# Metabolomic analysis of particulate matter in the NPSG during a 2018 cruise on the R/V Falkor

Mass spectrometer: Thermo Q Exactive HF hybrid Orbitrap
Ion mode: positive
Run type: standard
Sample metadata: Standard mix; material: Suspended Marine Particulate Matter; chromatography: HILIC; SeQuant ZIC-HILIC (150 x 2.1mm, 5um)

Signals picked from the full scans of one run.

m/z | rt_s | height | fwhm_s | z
442.901 | 1284 | 1.4e6 | 26 | -
769.812 | 1284 | 1.4e6 | 21 | 1
720.776 | 1284 | 1.3e6 | 18 | -
276.914 | 1284 | 1.1e6 | 24 | -
782.774 | 1284 | 1.0e6 | 23 | 1
862.812 | 1284 | 9.0e5 | 19 | -
465.846 | 1284 | 8.8e5 | 29 | -
764.739 | 1284 | 8.6e5 | 19 | -
742.748 | 1284 | 8.5e5 | 24 | -
95.044 | 1284 | 8.4e5 | 28 | -
169.980 | 1284 | 6.7e5 | 24 | -
400.870 | 1284 | 6.3e5 | 30 | -
645.808 | 1284 | 6.2e5 | 19 | -
833.783 | 1284 | 5.1e5 | 19 | -
625.794 | 1284 | 4.7e5 | 20 | -
634.820 | 1284 | 4.4e5 | 19 | -
438.865 | 1284 | 4.0e5 | 30 | -
605.793 | 1284 | 3.9e5 | 12 | -
398.885 | 1284 | 3.8e5 | 22 | -
729.792 | 1284 | 3.8e5 | 19 | -
873.804 | 1284 | 3.6e5 | 14 | -
611.869 | 1284 | 3.3e5 | 22 | -
526.883 | 1285 | 8.7e6 | 25 | 1
552.811 | 1285 | 5.8e6 | 22 | 1
658.775 | 1285 | 2.0e6 | 20 | 1
822.793 | 1285 | 1.9e6 | 19 | -
698.796 | 1285 | 1.8e6 | 19 | -
530.830 | 1285 | 1.6e6 | 19 | -
696.820 | 1285 | 1.2e6 | 18 | 1
236.922 | 1285 | 1.1e6 | 27 | -
760.792 | 1285 | 9.8e5 | 23 | 1
804.758 | 1285 | 9.7e5 | 19 | -
541.816 | 1285 | 8.6e5 | 19 | -
559.856 | 1285 | 8.4e5 | 17 | -
705.839 | 1285 | 8.2e5 | 18 | -
826.737 | 1285 | 7.3e5 | 19 | 1
707.810 | 1285 | 7.2e5 | 18 | -
550.836 | 1285 | 5.7e5 | 21 | -
488.831 | 1285 | 4.4e5 | 19 | -
759.322 | 1285 | 3.9e5 | 18 | 2
544.829 | 1285 | 3.4e5 | 27 | -
62.061 | 1286 | 1.3e6 | 15 | -
842.803 | 1286 | 1.2e6 | 19 | 1
519.836 | 1286 | 5.6e5 | 19 | -
169.949 | 1286 | 5.5e5 | 28 | -
497.854 | 1286 | 5.0e5 | 17 | -
875.775 | 1286 | 4.4e5 | 14 | -
583.809 | 1286 | 3.8e5 | 15 | -
740.781 | 1286 | 3.4e5 | 16 | -
709.782 | 1286 | 3.4e5 | 19 | -
62.982 | 1286 | 3.7e7 | 32 | -
64.016 | 1286 | 6.3e6 | 23 | 1
94.546 | 1286 | 7.6e5 | 12 | -
789.821 | 1286 | 7.1e5 | 19 | -
561.828 | 1286 | 6.4e5 | 19 | -
105.043 | 1286 | 5.1e5 | 9 | -
728.321 | 1286 | 3.3e5 | 20 | 2
811.802 | 1287 | 1.4e6 | 18 | 1
853.793 | 1287 | 1.1e6 | 18 | -
864.783 | 1287 | 6.6e5 | 19 | -
758.821 | 1288 | 1.6e6 | 19 | -
621.857 | 1288 | 8.5e5 | 18 | -
603.817 | 1288 | 7.4e5 | 21 | 1
539.846 | 1288 | 6.9e5 | 19 | -
571.851 | 1288 | 5.3e5 | 19 | -
698.766 | 1288 | 5.2e5 | 18 | -
717.331 | 1288 | 4.4e5 | 5 | -
517.865 | 1288 | 4.1e5 | 10 | -
801.313 | 1288 | 3.9e5 | 18 | -
157.084 | 1288 | 3.2e5 | 22 | -
886.763 | 1288 | 3.1e5 | 15 | -
592.829 | 1289 | 3.1e6 | 22 | 1
643.839 | 1289 | 1.5e6 | 19 | -
747.830 | 1289 | 7.1e5 | 17 | -
675.340 | 1289 | 4.6e5 | 15 | -
170.950 | 1289 | 4.3e5 | 27 | -
528.888 | 1289 | 3.9e5 | 24 | -
594.800 | 1289 | 3.8e5 | 21 | -
561.808 | 1289 | 3.3e5 | 4 | -
812.303 | 1289 | 3.3e5 | 15 | 2
354.895 | 1290 | 1.6e6 | 23 | -
780.801 | 1290 | 9.6e5 | 18 | -
623.829 | 1290 | 8.3e5 | 18 | -
425.868 | 1290 | 4.2e5 | 24 | -
382.879 | 1290 | 4.0e5 | 21 | -
487.842 | 1290 | 3.5e5 | 22 | -
770.312 | 1290 | 3.2e5 | 18 | -
823.795 | 1290 | 3.2e5 | 19 | -
125.038 | 1291 | 9.3e5 | 3 | -
94.547 | 1291 | 3.3e5 | 12 | -
102.034 | 1291 | 3.2e5 | 18 | -
73.532 | 1291 | 3.2e5 | 4 | -
85.077 | 1292 | 2.5e7 | 3 | -
82.538 | 1292 | 1.8e6 | 85 | -
83.038 | 1292 | 3.6e5 | 5 | -
83.536 | 1292 | 3.1e5 | 14 | -
